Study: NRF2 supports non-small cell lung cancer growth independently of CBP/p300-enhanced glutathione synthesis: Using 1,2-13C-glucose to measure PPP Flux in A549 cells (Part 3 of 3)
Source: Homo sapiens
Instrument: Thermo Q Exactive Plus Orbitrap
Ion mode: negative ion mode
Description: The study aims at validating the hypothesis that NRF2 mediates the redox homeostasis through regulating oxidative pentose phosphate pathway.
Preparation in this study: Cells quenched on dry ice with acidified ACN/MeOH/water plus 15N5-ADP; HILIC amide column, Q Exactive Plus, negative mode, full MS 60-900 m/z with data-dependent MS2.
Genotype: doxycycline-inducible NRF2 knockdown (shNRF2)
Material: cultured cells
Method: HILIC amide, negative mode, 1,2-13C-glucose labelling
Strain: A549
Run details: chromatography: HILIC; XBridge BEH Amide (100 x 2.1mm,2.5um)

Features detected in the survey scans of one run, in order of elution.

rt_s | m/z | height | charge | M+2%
13 | 65.013 | 1.4e6 | - | -
13 | 135.970 | 8.6e5 | - | -
14 | 185.154 | 4.0e5 | - | -
14 | 69.008 | 4.9e5 | - | -
14 | 134.046 | 2.2e6 | - | -
14 | 249.100 | 3.7e5 | - | -
15 | 155.001 | 2.1e6 | - | -
15 | 82.953 | 1.0e6 | - | -
15 | 129.091 | 8.1e5 | - | -
15 | 402.082 | 3.8e5 | 1 | -
15 | 165.018 | 8.9e5 | - | -
16 | 65.013 | 2.0e6 | - | -
16 | 155.001 | 2.0e6 | - | -
16 | 248.846 | 3.4e5 | - | -
17 | 155.001 | 2.1e6 | - | -
17 | 119.034 | 4.2e5 | - | -
18 | 61.017 | 4.9e6 | - | -
18 | 134.046 | 2.2e6 | - | -
18 | 158.911 | 2.2e6 | - | -
18 | 119.016 | 9.3e5 | - | -
18 | 116.933 | 4.0e5 | - | -
18 | 179.037 | 3.6e5 | - | -
19 | 129.091 | 7.0e5 | - | -
19 | 117.928 | 8.6e5 | - | -
19 | 249.100 | 3.6e5 | - | -
20 | 119.946 | 4.5e5 | - | -
21 | 65.013 | 2.5e6 | - | -
21 | 119.034 | 4.0e5 | - | -
21 | 135.970 | 8.1e5 | - | -
21 | 248.846 | 3.5e5 | - | -
23 | 65.013 | 2.6e6 | - | -
23 | 429.073 | 5.1e5 | - | -
24 | 119.016 | 8.8e5 | - | -
24 | 129.091 | 7.0e5 | - | -
24 | 135.970 | 7.9e5 | - | -
24 | 116.933 | 3.9e5 | - | -
24 | 249.100 | 3.5e5 | - | -
25 | 116.933 | 3.5e5 | - | -
25 | 134.046 | 2.2e6 | - | -
25 | 160.911 | 2.0e6 | - | -
25 | 401.078 | 1.5e6 | - | -
26 | 65.013 | 4.0e6 | - | -
26 | 91.029 | 4.5e5 | - | -
26 | 134.046 | 2.1e6 | - | -
26 | 248.846 | 3.5e5 | - | -
26 | 196.994 | 3.1e5 | - | -
28 | 119.016 | 9.4e5 | - | -
28 | 65.013 | 2.2e6 | - | -
28 | 135.970 | 7.9e5 | - | -
28 | 116.933 | 3.2e5 | - | -
28 | 117.928 | 9.2e5 | - | -
29 | 61.017 | 5.1e6 | - | -
29 | 172.957 | 9.9e5 | - | -
29 | 119.034 | 3.7e5 | - | -
29 | 249.100 | 3.5e5 | - | -
30 | 65.013 | 2.5e6 | - | -
30 | 119.016 | 8.4e5 | - | -
31 | 61.017 | 5.2e6 | - | -
31 | 135.970 | 8.9e5 | - | -
32 | 119.016 | 9.1e5 | - | -
32 | 116.933 | 3.7e5 | - | -
33 | 65.013 | 2.3e6 | - | -
33 | 119.946 | 5.0e5 | - | -
34 | 116.933 | 3.5e5 | - | -
34 | 135.970 | 8.7e5 | - | -
35 | 248.846 | 3.8e5 | - | -
36 | 65.013 | 2.7e6 | - | -
36 | 117.928 | 9.2e5 | - | -
37 | 135.970 | 8.6e5 | - | -
37 | 119.016 | 8.0e5 | - | -
37 | 65.013 | 2.5e6 | - | -
38 | 94.979 | 4.4e5 | - | -
39 | 116.933 | 3.2e5 | - | -
39 | 61.017 | 5.1e6 | - | -
39 | 65.013 | 2.1e6 | - | -
40 | 61.017 | 4.7e6 | - | -
40 | 114.933 | 4.2e5 | - | -
40 | 347.545 | 3.2e5 | - | -
40 | 155.001 | 2.2e6 | - | -
40 | 134.046 | 2.0e6 | - | -
40 | 127.000 | 1.0e6 | - | -
40 | 119.016 | 8.8e5 | - | -
40 | 249.100 | 3.7e5 | - | -
41 | 135.970 | 8.2e5 | - | -
41 | 119.034 | 3.8e5 | - | -
41 | 117.928 | 9.1e5 | - | -
41 | 305.082 | 7.2e5 | 1 | -
42 | 134.046 | 1.9e6 | - | -
42 | 232.924 | 5.5e5 | - | -
42 | 65.013 | 2.7e6 | - | -
42 | 119.946 | 4.7e5 | - | -
42 | 61.017 | 4.8e6 | 1 | -
43 | 65.013 | 2.1e6 | - | -
44 | 134.046 | 1.8e6 | - | -
44 | 121.028 | 7.7e5 | - | -
44 | 213.055 | 6.1e5 | - | -
45 | 248.846 | 3.7e5 | - | -
45 | 65.013 | 1.9e6 | - | -
45 | 135.970 | 7.9e5 | - | -
46 | 116.933 | 3.1e5 | - | -
47 | 65.013 | 2.4e6 | - | -
47 | 61.017 | 4.4e6 | - | -
47 | 249.102 | 3.3e5 | - | -
47 | 117.928 | 8.3e5 | - | -
47 | 135.970 | 8.2e5 | - | -
47 | 119.034 | 3.6e5 | - | -
49 | 135.970 | 9.5e5 | - | -
49 | 347.044 | 7.1e5 | - | -
49 | 473.283 | 3.3e5 | 1 | -
49 | 117.928 | 7.4e5 | - | -
50 | 465.305 | 1.5e6 | 1 | 5
50 | 119.016 | 8.5e5 | - | -
50 | 61.017 | 5.0e6 | - | -
50 | 98.948 | 1.2e6 | - | -
50 | 570.260 | 5.5e5 | 1 | -
50 | 100.945 | 3.8e5 | - | -
51 | 87.002 | 1.5e6 | - | -
51 | 265.148 | 1.5e6 | 1 | 5
51 | 253.083 | 6.8e5 | - | -
51 | 134.894 | 6.1e5 | - | -
51 | 339.200 | 5.4e5 | 1 | -
51 | 116.933 | 2.9e5 | - | -
51 | 325.185 | 1.6e6 | 1 | -
51 | 123.055 | 3.9e5 | - | -
51 | 127.000 | 9.2e5 | - | -
52 | 311.169 | 2.4e6 | 1 | 4
52 | 87.002 | 1.7e6 | - | -
52 | 297.153 | 1.3e6 | 1 | 5
52 | 117.928 | 8.3e5 | - | -
52 | 212.979 | 2.4e6 | - | -
52 | 135.970 | 1.1e6 | - | -
52 | 86.006 | 4.0e5 | - | -
52 | 209.085 | 3.8e5 | - | -
52 | 93.008 | 3.6e5 | - | -
53 | 172.991 | 5.0e5 | - | -
53 | 249.100 | 3.1e5 | - | -
53 | 116.933 | 3.0e5 | - | -
54 | 215.002 | 1.1e6 | 1 | -
54 | 182.009 | 5.1e5 | 1 | -
55 | 135.970 | 2.5e6 | 1 | 6
55 | 327.164 | 3.8e5 | 1 | -
55 | 209.004 | 2.9e5 | - | -
55 | 155.001 | 2.2e6 | - | -
55 | 251.096 | 4.3e5 | 1 | -
55 | 248.846 | 3.3e5 | - | -
55 | 298.941 | 6.2e5 | - | -
55 | 92.995 | 5.8e5 | - | -
55 | 148.905 | 3.7e5 | - | -
55 | 123.901 | 8.5e5 | - | -
55 | 144.991 | 5.6e5 | - | -
55 | 162.902 | 3.4e5 | - | -
56 | 236.096 | 3.9e5 | - | -
56 | 126.904 | 5.2e5 | - | -
56 | 318.905 | 3.5e5 | - | -
56 | 176.997 | 3.2e5 | - | -
56 | 146.907 | 3.2e6 | 1 | 40
56 | 135.970 | 1.6e6 | - | -
57 | 237.839 | 5.7e5 | - | -
57 | 125.899 | 1.1e6 | - | -
57 | 235.841 | 5.8e5 | - | -
57 | 281.249 | 4.3e5 | - | -
57 | 227.038 | 4.2e5 | - | -
57 | 223.020 | 3.0e5 | - | -
57 | 269.131 | 6.5e5 | 1 | -
57 | 68.994 | 5.1e5 | - | -
57 | 91.938 | 3.2e5 | - | -
58 | 312.731 | 3.9e5 | - | -
58 | 158.060 | 2.1e6 | 1 | -
58 | 374.245 | 6.8e5 | 1 | -
58 | 212.834 | 1.8e6 | - | -
58 | 215.837 | 1.4e6 | - | -
58 | 426.839 | 1.2e6 | 1 | 89
58 | 303.765 | 7.7e5 | - | -
58 | 89.940 | 6.8e5 | - | -
58 | 305.763 | 4.3e5 | - | -
58 | 314.729 | 3.1e5 | - | -
58 | 207.865 | 3.6e6 | 1 | -
58 | 294.800 | 3.2e6 | 1 | 43
58 | 223.028 | 2.8e6 | 1 | 12
58 | 147.946 | 2.5e6 | 1 | 51
58 | 126.904 | 2.1e6 | - | -
58 | 119.016 | 9.2e5 | - | -
58 | 304.770 | 9.2e5 | - | -
58 | 240.058 | 9.1e5 | 1 | -
58 | 216.830 | 8.5e5 | - | -
58 | 306.769 | 7.2e5 | - | -
58 | 217.835 | 6.1e5 | - | -
58 | 437.802 | 6.0e5 | 1 | 35
58 | 301.768 | 5.1e5 | - | -
58 | 240.875 | 4.6e5 | - | -
58 | 435.805 | 4.4e5 | - | -
58 | 180.871 | 3.9e5 | - | -
58 | 224.027 | 3.5e5 | - | -
59 | 292.802 | 2.3e6 | 1 | -
59 | 236.879 | 2.2e6 | - | -
59 | 103.955 | 1.2e6 | - | -
59 | 105.954 | 6.7e5 | - | -
59 | 241.217 | 5.1e5 | 1 | -
59 | 383.733 | 4.9e5 | - | -
59 | 327.810 | 4.1e5 | - | -
